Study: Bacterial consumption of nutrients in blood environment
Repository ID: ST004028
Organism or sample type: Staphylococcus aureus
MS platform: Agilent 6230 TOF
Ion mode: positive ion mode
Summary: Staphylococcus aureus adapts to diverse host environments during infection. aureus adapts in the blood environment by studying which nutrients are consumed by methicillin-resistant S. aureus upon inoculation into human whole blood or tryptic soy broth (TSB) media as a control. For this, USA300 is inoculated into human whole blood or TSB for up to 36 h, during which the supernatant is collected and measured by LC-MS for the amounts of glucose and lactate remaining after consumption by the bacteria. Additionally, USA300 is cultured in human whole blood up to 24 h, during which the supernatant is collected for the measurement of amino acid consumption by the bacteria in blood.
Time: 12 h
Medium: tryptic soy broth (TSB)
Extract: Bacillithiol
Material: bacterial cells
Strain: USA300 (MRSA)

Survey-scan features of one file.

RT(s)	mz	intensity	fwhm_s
11	451.312	7.6e3	16
11	458.369	6.5e3	12
12	209.173	5.6e3	33
14	400.246	5.5e3	23
17	319.243	5.9e3	12
19	325.231	7.9e3	46
20	431.242	6.0e3	9
22	226.125	6.0e3	8
23	195.126	8.6e3	8
24	217.193	8.5e3	8
25	397.222	6.7e3	10
25	319.248	6.5e3	23
25	439.386	6.0e3	35
25	579.352	5.8e3	9
27	296.269	6.9e3	45
28	166.107	6.1e3	12
28	408.347	5.5e3	6
29	295.221	5.8e3	8
30	200.194	7.3e3	39
30	136.126	7.1e3	15
31	372.248	5.5e3	27
32	217.196	9.1e3	6
32	466.352	8.1e3	33
34	319.243	6.3e3	27
35	157.135	6.0e3	26
36	313.240	7.3e3	19
37	497.233	8.3e3	11
37	403.223	7.5e3	23
37	218.210	6.9e3	48
37	441.229	6.5e3	32
37	432.278	5.7e3	7
38	341.254	9.5e3	10
38	458.374	7.1e3	9
38	166.102	6.3e3	10
39	195.130	1.1e4	24
39	226.123	6.3e3	32
39	226.185	7.7e3	19
41	381.219	9.0e3	19
41	325.227	6.8e3	18
41	178.141	5.6e3	11
42	166.110	5.8e3	12
43	297.290	9.2e3	18
43	166.106	5.6e3	14
44	181.110	1.1e4	26
44	466.362	8.1e3	11
44	578.389	7.4e3	31
45	217.194	8.7e3	24
45	197.154	6.4e3	6
45	295.224	5.8e3	20
46	319.153	1.2e4	5
46	377.205	1.0e4	20
46	341.249	8.7e3	13
46	361.234	6.9e3	37
46	426.204	5.8e3	14
46	400.246	5.5e3	20
46	87.086	5.5e3	10
47	142.108	5.6e3	10
48	64.076	8.5e3	5
48	497.222	8.0e3	6
48	271.137	6.3e3	5
49	457.353	8.0e3	13
49	209.174	6.1e3	13
49	491.288	5.9e3	4
51	949.585	4.9e4	7
51	604.453	4.9e4	8
51	476.315	3.8e4	7
51	598.381	1.9e4	8
51	516.325	1.9e4	6
51	576.418	1.6e4	10
51	668.392	1.6e4	6
51	812.633	1.5e4	8
51	538.319	1.5e4	6
51	632.447	1.4e4	8
51	756.570	1.3e4	7
51	520.350	1.0e4	25
51	823.421	9.1e3	7
51	561.399	7.9e3	8
51	577.413	6.6e3	6
51	520.275	6.1e3	5
51	644.464	6.0e3	6
51	589.424	5.7e3	6
51	779.497	5.5e3	9
51	1137.738	5.5e3	4
52	545.346	4.5e4	8
52	548.369	3.4e4	5
52	487.304	3.2e4	8
52	961.585	3.0e4	6
52	537.388	1.6e4	11
52	616.455	1.5e4	8
52	555.328	1.2e4	7
52	607.348	1.1e4	6
52	519.350	1.0e4	13
52	519.266	1.0e4	8
52	824.632	9.4e3	5
52	509.283	9.2e3	7
52	610.380	8.7e3	6
52	768.569	8.0e3	5
52	532.402	7.2e3	7
52	498.275	5.6e3	5
53	560.399	1.1e4	7
53	556.290	1.1e4	7
53	483.261	6.2e3	9
53	488.369	5.9e3	7
53	590.430	5.5e3	47
54	283.080	6.8e3	4
54	319.141	6.1e3	5
55	363.308	7.9e3	47
55	284.176	7.9e3	6
57	702.217	3.4e4	4
57	694.474	1.3e4	4
57	151.129	1.1e4	53
58	670.471	4.7e4	7
58	754.383	4.0e4	5
58	695.352	3.4e4	4
58	679.458	3.3e4	4
58	696.350	3.0e4	4
58	653.445	2.9e4	4
58	935.513	2.7e4	4
58	776.234	2.6e4	4
58	628.200	2.5e4	4
58	701.441	2.4e4	5
58	697.363	2.4e4	4
58	700.319	1.3e4	4
58	674.317	1.1e4	4
59	519.145	4.1e4	5
59	690.324	3.9e4	5
59	671.388	3.5e4	5
59	445.127	2.9e4	5
59	590.436	2.8e4	5
59	550.374	2.4e4	4
59	675.427	2.2e4	5
59	530.347	1.8e4	4
59	632.282	1.6e4	4
59	850.251	1.5e4	5
59	593.406	1.5e4	4
60	1186.772	4.9e4	5
60	506.348	4.6e4	5
60	698.501	4.0e4	7
60	391.292	4.0e4	4
60	473.330	4.0e4	5
60	463.138	3.2e4	5
60	1098.697	2.7e4	4
60	557.299	2.0e4	4
60	858.486	2.0e4	4
60	703.460	1.7e4	4
61	279.310	4.2e4	5
61	414.243	2.6e4	4
61	586.444	2.4e4	6
61	441.330	2.3e4	5
61	694.496	1.8e4	12
61	1137.743	1.5e4	5
62	439.312	4.5e4	4
62	363.218	4.4e4	4
62	786.535	4.0e4	11
62	856.567	3.0e4	10
62	259.201	2.3e4	4
62	287.237	2.1e4	5
62	368.395	1.7e4	4
62	1011.584	1.6e4	7
62	820.460	1.4e4	4
62	695.491	1.4e4	4
62	735.512	1.4e4	4
63	609.166	4.3e4	4
63	81.069	3.7e4	4
63	820.598	3.7e4	9
63	249.193	2.9e4	6
63	595.154	2.0e4	6
63	235.204	1.2e4	4
64	239.169	4.6e4	6
64	751.517	4.6e4	5
64	227.204	4.5e4	6
64	520.417	4.2e4	6
64	253.184	3.8e4	10
64	325.225	3.5e4	4
64	661.157	2.4e4	6
64	277.194	2.2e4	5
64	974.759	2.1e4	4
64	149.025	1.9e4	6
64	352.334	1.9e4	5
64	848.659	1.6e4	12
64	299.267	1.2e4	6
64	750.543	9.5e3	4
65	256.268	3.1e4	5
65	314.311	2.9e4	5
65	354.344	2.9e4	6
65	205.198	2.6e4	4
65	918.707	2.6e4	4
65	639.175	2.5e4	4
65	787.538	2.3e4	10
65	280.267	1.8e4	16
65	243.233	1.4e4	6
65	395.361	1.3e4	16
66	458.262	4.6e4	4
66	319.289	3.9e4	4
66	197.192	3.6e4	4
66	474.271	3.3e4	6
66	413.330	3.0e4	8
66	478.228	2.5e4	6
66	225.151	2.3e4	11
66	312.331	2.2e4	5
